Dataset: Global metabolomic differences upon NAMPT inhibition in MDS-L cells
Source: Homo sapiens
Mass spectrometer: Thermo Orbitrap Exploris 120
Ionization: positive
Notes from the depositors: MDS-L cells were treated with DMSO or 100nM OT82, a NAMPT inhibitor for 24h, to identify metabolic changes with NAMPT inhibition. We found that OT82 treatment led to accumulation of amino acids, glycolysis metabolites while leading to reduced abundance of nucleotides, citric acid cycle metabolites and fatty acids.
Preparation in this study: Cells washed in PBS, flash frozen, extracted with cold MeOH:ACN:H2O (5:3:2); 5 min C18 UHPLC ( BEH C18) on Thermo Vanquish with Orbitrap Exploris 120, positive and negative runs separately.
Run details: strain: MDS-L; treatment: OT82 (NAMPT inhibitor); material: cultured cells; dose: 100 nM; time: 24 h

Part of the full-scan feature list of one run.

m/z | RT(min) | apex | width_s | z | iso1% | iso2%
264.014 | 0.66 | 3.2e5 | 1 | - | - | -
678.551 | 0.66 | 2.7e5 | 1 | - | - | -
576.611 | 0.66 | 2.6e5 | 1 | - | - | -
730.519 | 0.66 | 2.6e5 | 1 | - | - | -
156.150 | 0.66 | 2.5e5 | 1 | - | - | -
518.653 | 0.66 | 2.5e5 | 1 | - | - | -
700.581 | 0.66 | 2.1e5 | 1 | - | - | -
698.584 | 0.66 | 1.7e5 | 2 | - | - | -
285.996 | 0.66 | 1.5e5 | 2 | - | - | -
156.877 | 0.66 | 1.2e5 | 1 | - | - | -
98.920 | 0.67 | 2.6e5 | 2 | - | - | -
114.893 | 0.67 | 2.0e5 | 1 | - | - | -
404.686 | 0.67 | 1.6e5 | 1 | - | - | -
520.670 | 0.67 | 1.2e5 | 7 | - | - | -
154.880 | 0.67 | 1.1e5 | 1 | - | - | -
176.122 | 0.67 | 1.1e5 | 4 | - | - | -
100.917 | 0.67 | 9.9e4 | 2 | - | - | -
800.414 | 0.67 | 4.8e5 | 1 | - | - | -
318.821 | 0.67 | 4.8e5 | 7 | - | - | -
470.697 | 0.67 | 4.8e5 | 2 | - | - | -
412.739 | 0.67 | 4.7e5 | 6 | - | - | -
620.547 | 0.67 | 4.7e5 | 1 | - | - | -
778.448 | 0.67 | 4.6e5 | 1 | - | - | -
532.650 | 0.67 | 4.6e5 | 2 | - | - | -
214.836 | 0.67 | 4.5e5 | 2 | - | - | -
796.420 | 0.67 | 4.4e5 | 1 | - | - | -
590.609 | 0.67 | 4.4e5 | 2 | - | - | -
628.599 | 0.67 | 4.3e5 | 2 | - | - | -
602.576 | 0.67 | 4.3e5 | 1 | - | - | -
626.538 | 0.67 | 4.0e5 | 1 | - | - | -
720.490 | 0.67 | 4.0e5 | 1 | - | - | -
612.561 | 0.67 | 3.9e5 | 1 | - | - | -
588.612 | 0.67 | 3.8e5 | 2 | - | - | -
648.568 | 0.67 | 3.7e5 | 2 | - | - | -
740.458 | 0.67 | 3.7e5 | 1 | - | - | -
274.839 | 0.67 | 3.6e5 | 4 | - | - | -
502.633 | 0.67 | 3.6e5 | 1 | - | - | -
568.579 | 0.67 | 3.5e5 | 1 | - | - | -
646.570 | 0.67 | 3.4e5 | 2 | - | - | -
684.497 | 0.67 | 3.4e5 | 1 | - | - | -
